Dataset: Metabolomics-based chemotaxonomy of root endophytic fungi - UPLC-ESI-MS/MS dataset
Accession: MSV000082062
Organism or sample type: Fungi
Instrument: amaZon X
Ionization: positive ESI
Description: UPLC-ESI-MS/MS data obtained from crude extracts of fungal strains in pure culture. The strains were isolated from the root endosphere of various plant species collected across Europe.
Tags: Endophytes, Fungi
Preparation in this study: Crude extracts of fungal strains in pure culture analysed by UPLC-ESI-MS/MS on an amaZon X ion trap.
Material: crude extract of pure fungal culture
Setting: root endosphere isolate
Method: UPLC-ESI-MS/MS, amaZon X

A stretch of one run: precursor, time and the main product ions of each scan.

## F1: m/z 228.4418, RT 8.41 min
{"mzs": [181.0531,157.1026,209.2464,175.1782,135.1429,184.9594,166.0219,209.0572,191.0529,151.0222,157.8934,209.8651,167.1154,211.1459,210.1818,193.1147], "intensities": [100,87,82,80,80,79,68,64,57,51,47,44,40,39,32,31]}

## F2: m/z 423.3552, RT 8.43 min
{"mzs": [406.2244,407.1977,404.2625,245.1991,251.0531,195.1096,284.1376,364.2939,405.2482,362.2392,380.2745,270.1619,244.2064,388.1918,405.0072,360.1819,361.1883,359.0029,377.2162,281.2654,310.1136,294.2351], "intensities": [100,21,20,17,16,14,13,13,13,12,11,10,10,10,10,10,10,8,8,8,7,7]}

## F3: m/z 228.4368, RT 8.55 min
{"mzs": [209.1749,210.2011,226.9323,191.1344,186.9904,121.0875,192.0577,200.1469,184.9280,170.9904,185.9906,216.9283,226.1157,100.0537,164.9590], "intensities": [100,34,26,22,18,17,16,16,15,15,14,14,12,11,9]}

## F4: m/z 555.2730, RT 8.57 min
{"mzs": [536.2298,511.1841,535.2875,539.3116,537.2858,494.1892,538.2065,439.2386,493.4469,422.1047,221.9906,450.2678,345.1219,437.9805,513.0465,509.1457,508.3369,546.6367,514.1404,287.0847,535.6971,362.2093], "intensities": [100,90,76,76,75,55,52,37,33,32,32,32,30,30,29,26,25,24,23,21,21,21]}

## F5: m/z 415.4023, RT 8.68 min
{"mzs": [119.0649,295.0394,133.0767,120.1419,276.9969,397.0992,279.1105,296.0515,246.9697,127.1357,151.0684,258.9845,155.9905,398.2323,260.0474,115.0985,236.0217,248.0959], "intensities": [100,34,15,14,9,9,6,5,4,4,4,3,3,3,3,2,2,2]}

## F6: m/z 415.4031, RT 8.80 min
{"mzs": [119.1020,295.0509,397.1861,277.0847,133.0312,398.2368,120.0634,396.1745,117.0784,399.1238,392.2590,279.0227,151.0903,246.9933,115.1554,278.0701,227.1662,127.0340,371.1900,296.0476,259.0817,325.3274], "intensities": [100,33,18,15,10,8,5,5,4,4,4,4,4,4,3,3,3,3,3,3,2,2]}

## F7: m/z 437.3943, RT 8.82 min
{"mzs": [295.1939,303.0198,418.1373,175.1023,420.2404,419.4167,418.9818,273.3047,302.0851,404.1158,392.1830,393.2279,240.9594,425.4919,338.3394,296.2719,419.1672,241.9120,210.1385,421.4333,430.0396,307.3116], "intensities": [100,67,63,45,42,35,33,26,25,24,24,21,19,19,19,19,19,19,18,18,18,18]}

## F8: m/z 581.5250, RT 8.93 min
{"mzs": [305.0956,375.1576,425.1050,255.1263,349.1366,306.0964,376.1782,307.1242,304.1344,426.1393,427.0644,350.1290,377.1244,563.0651,562.2874,303.0151,255.2516,564.3816], "intensities": [100,67,48,24,13,12,10,6,6,5,5,4,3,3,3,3,3,2]}

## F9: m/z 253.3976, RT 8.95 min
{"mzs": [193.1983,235.8968,125.0590,217.1456,197.0898,178.8654,205.1781,178.0218,223.1781,185.1156,209.0220,233.8659,169.0530,211.0168,233.2370,214.9598,238.2093,194.1151,238.7761,151.1145,120.1153,190.8345], "intensities": [100,74,69,63,62,62,57,49,46,36,33,31,30,30,30,28,28,27,27,26,24,21]}

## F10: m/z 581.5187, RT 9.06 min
{"mzs": [375.1494,305.1159,425.1006,563.2010,349.0409,376.1398,255.1712,562.2902,572.8561,564.2819,546.1028,306.1497,437.0964,385.2112,520.2822,544.5178,480.2520,518.0948,357.1166,563.9481,426.0830,545.1279], "intensities": [100,46,28,23,20,15,12,12,11,11,10,9,8,8,8,8,8,7,7,7,7,7]}

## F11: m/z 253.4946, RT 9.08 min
{"mzs": [235.1138,194.9910,233.1771,225.1463,193.1320,211.0815,230.0842,176.8654,224.0264,216.9730,234.0589,167.2086,223.8342,176.1440,230.8031], "intensities": [100,59,53,38,37,35,35,34,31,30,30,29,26,24,22]}

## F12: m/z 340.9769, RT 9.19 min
{"mzs": [186.2162,200.1461,282.3510,155.0619,268.2172,201.1425,137.1141,151.0533,184.2254,198.1552,156.0775,321.2213,261.0222,323.0585,225.2093,182.0468,155.1706,324.2185,322.2834,263.1158], "intensities": [100,88,11,10,8,6,5,4,4,3,3,3,3,3,3,2,2,2,2,2]}
